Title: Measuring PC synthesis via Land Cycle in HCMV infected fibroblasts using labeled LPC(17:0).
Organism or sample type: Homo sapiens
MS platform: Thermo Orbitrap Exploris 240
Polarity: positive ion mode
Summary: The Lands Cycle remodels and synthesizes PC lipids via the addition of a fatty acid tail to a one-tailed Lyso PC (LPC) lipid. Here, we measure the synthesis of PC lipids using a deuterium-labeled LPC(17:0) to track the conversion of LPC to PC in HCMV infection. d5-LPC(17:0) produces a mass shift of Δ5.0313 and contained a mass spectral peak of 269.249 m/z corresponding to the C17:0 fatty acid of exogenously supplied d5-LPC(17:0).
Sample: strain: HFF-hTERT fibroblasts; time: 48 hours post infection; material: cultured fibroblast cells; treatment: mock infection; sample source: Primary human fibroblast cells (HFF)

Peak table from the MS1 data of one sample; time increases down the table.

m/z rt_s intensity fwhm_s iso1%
617.4661 134 2.2e5 29 -
431.2192 135 8.9e4 30 31
586.4158 136 5.9e4 10 -
249.1848 137 7.9e4 27 -
285.0942 137 5.3e4 22 -
409.2373 137 9.3e4 29 -
234.1619 139 7.3e4 7 -
594.1605 139 5.9e4 26 49
674.5044 141 4.6e5 27 39
322.1800 142 8.9e4 22 -
209.1171 142 6.2e4 3 -
251.2005 142 9.6e4 49 -
556.2751 142 8.9e4 15 -
294.1851 142 4.8e4 21 -
368.2413 144 2.3e5 18 10
265.1799 144 1.1e5 39 -
209.1172 145 7.6e4 8 -
307.2267 147 4.8e4 23 -
273.0909 151 1.5e5 39 26
221.1172 151 1.1e5 7 -
484.2541 152 3.6e5 23 30
299.1617 153 9.1e4 31 -
732.5463 156 1.8e5 26 40
269.1899 156 4.6e4 33 -
517.2468 156 1.1e5 52 -
395.2065 156 6.0e4 18 -
277.1798 157 1.7e5 17 21
221.1172 157 1.3e5 20 -
289.2161 157 8.6e4 39 -
209.1171 157 7.0e4 12 -
238.1437 157 4.8e4 30 -
287.2005 159 8.2e4 35 -
390.1700 160 9.7e4 34 -
357.1470 165 5.2e4 49 -
277.1798 168 1.2e5 5 -
790.5879 168 7.1e4 22 -
277.1798 173 1.1e5 8 -
237.1849 175 6.7e4 28 -
516.2434 177 2.9e5 55 -
200.2009 178 2.8e5 40 22
293.2085 181 7.5e4 43 20
345.1848 184 2.0e5 35 27
332.3311 184 6.3e4 37 -
251.2005 188 5.3e4 29 -
301.1409 189 1.1e5 25 -
664.4629 189 4.8e4 25 54
708.4890 190 5.0e4 26 -
620.4366 193 5.2e4 27 -
576.4105 195 5.0e4 29 34
399.2507 196 2.2e5 26 -
468.3084 206 5.0e4 39 -
371.1627 213 5.3e4 53 19
329.2111 233 2.4e5 24 -
570.3188 240 6.3e4 27 -
330.2144 242 6.0e4 25 -
209.1172 243 9.8e4 72 -
528.2720 244 6.2e4 39 -
494.3241 244 1.5e5 34 35
330.3366 244 7.2e4 48 -
425.2146 245 8.7e4 24 -
403.2326 246 6.2e4 30 -
273.2212 246 6.0e4 21 -
286.3103 246 4.8e4 25 -
302.3052 247 4.8e4 36 -
291.2318 250 5.3e4 25 -
385.2737 251 6.6e4 25 -
526.2927 252 1.5e5 26 -
225.2213 253 4.8e4 24 -
522.3189 253 1.7e5 25 26
482.3240 253 6.2e4 25 23
544.3397 256 2.7e5 21 32
524.2747 256 1.9e5 26 -
568.3395 256 8.6e4 20 -
527.2959 256 5.2e4 23 -
520.3397 257 9.4e4 22 -
361.2737 257 7.8e4 25 -
390.1700 257 5.6e4 14 -
502.2928 258 3.1e5 25 39
548.2746 258 8.6e4 24 30
360.3624 258 4.7e4 16 -
546.2566 258 1.1e5 23 -
390.3578 258 1.1e5 23 31
372.1593 258 9.1e4 16 -
525.2780 258 6.1e4 19 -
295.2242 259 6.3e4 9 -
554.2875 261 3.2e5 18 -
598.2514 261 1.1e5 16 32
553.2729 262 1.0e5 16 -
577.2727 262 5.6e4 12 -
642.2387 262 4.8e4 10 -
315.1743 263 4.1e5 13 26
574.2513 263 2.2e5 17 34
311.1793 263 1.4e5 15 -
555.2909 263 1.2e5 17 24
273.0909 263 1.1e5 18 -
228.2321 264 2.7e5 19 16
596.3344 264 1.5e5 17 38
337.1562 264 5.2e4 11 -
600.4678 264 4.7e4 23 -
572.3344 265 6.3e5 19 29
552.2696 265 3.7e5 17 -
576.2694 265 1.7e5 18 -
548.3345 265 1.2e5 17 39
389.2687 266 1.5e5 18 32
508.3396 266 6.1e4 17 46
528.3084 267 8.5e4 18 33
387.2893 267 5.5e4 21 -
550.2902 267 5.0e4 16 -
896.4623 268 1.9e5 8 55
400.3421 268 9.4e4 18 -
556.4416 268 5.4e4 13 -
476.2746 268 4.8e4 14 -
347.3348 269 1.9e5 20 13
415.2842 269 6.1e4 13 -
285.2423 270 1.1e5 16 -
438.3788 271 9.6e4 21 -
454.2927 271 8.5e4 15 -
570.3551 271 7.0e4 20 43
557.3065 271 6.1e4 12 -
512.4155 271 5.2e4 30 -
546.3552 272 2.4e5 15 -
325.2348 272 1.3e5 15 30
580.3606 272 1.3e5 16 44
336.3260 272 1.3e5 12 28
422.2172 272 6.3e4 16 -
363.2894 272 5.6e4 14 -
524.3345 274 6.5e5 14 -
648.4231 274 2.7e5 24 -
598.3500 274 1.6e5 12 -
696.4439 274 5.6e4 15 -
835.2373 274 5.1e4 13 -
556.3031 275 1.5e5 13 -
572.4366 275 9.4e4 20 35
595.3797 275 7.2e4 11 -
377.3259 275 4.6e4 11 -
504.3082 276 2.0e5 9 26
251.0467 276 9.0e4 16 -
426.3577 276 6.4e4 14 -
399.2507 276 6.1e4 16 -
600.2671 276 6.0e4 12 -
518.3216 276 2.2e5 16 29
402.3942 276 1.0e5 13 -
578.2851 276 8.8e4 13 -
213.0368 277 4.5e5 12 18
608.3920 277 3.0e5 14 37
594.3763 277 2.1e5 16 -
525.3379 277 1.7e5 12 18
226.0447 277 1.2e5 8 -
649.4264 277 9.4e4 21 -
212.0290 277 4.9e4 12 -
583.3238 278 3.5e5 12 32
622.4074 278 2.0e5 17 -
225.0368 278 1.6e5 12 -
606.3763 278 1.1e5 20 33
253.0681 278 9.7e4 12 -
339.2892 278 7.9e4 15 -
630.4782 278 7.8e4 30 -
547.3586 278 7.5e4 15 -
377.3261 278 5.9e4 11 -
565.3131 278 4.8e4 5 -
358.3679 279 4.4e5 15 25
291.0813 279 8.9e4 12 -
658.5095 279 7.8e4 21 -
223.0636 279 7.0e4 30 -
394.3527 279 5.5e4 18 -
702.5355 279 5.1e4 24 50
353.3242 279 4.7e4 8 -
601.3345 280 1.5e5 11 27
288.9218 280 1.0e5 35 -
623.3162 281 2.9e5 11 34
480.3083 281 2.3e5 16 30
645.2980 281 1.1e5 11 33
303.2317 281 1.0e5 13 -
240.0603 281 5.6e4 14 -
532.3032 281 2.2e5 10 45
352.3209 281 1.3e5 10 -
341.3049 281 1.2e5 12 28
614.4834 281 7.1e4 41 -
864.5241 281 4.9e4 11 -
552.2673 282 1.4e5 11 31
232.0757 282 7.1e4 7 -
620.3917 283 2.4e5 11 38
623.4109 283 8.2e4 13 -
250.0862 283 5.6e4 7 -
642.3421 284 6.4e4 11 -
508.3032 285 2.8e5 10 33
367.2842 285 1.5e5 11 32
542.4261 285 8.8e4 24 -
526.4312 285 8.6e4 36 -
285.2212 285 8.1e4 11 -
576.2673 285 7.4e4 13 -
325.1586 285 5.5e4 11 -
684.4440 285 4.8e4 13 -
572.3708 285 4.7e4 11 -
314.3416 285 3.0e5 12 27
574.3500 285 2.9e5 12 34
636.4231 285 2.8e5 13 39
430.3890 285 1.5e5 9 -
570.4572 285 8.4e4 52 -
624.3868 285 5.0e4 8 -
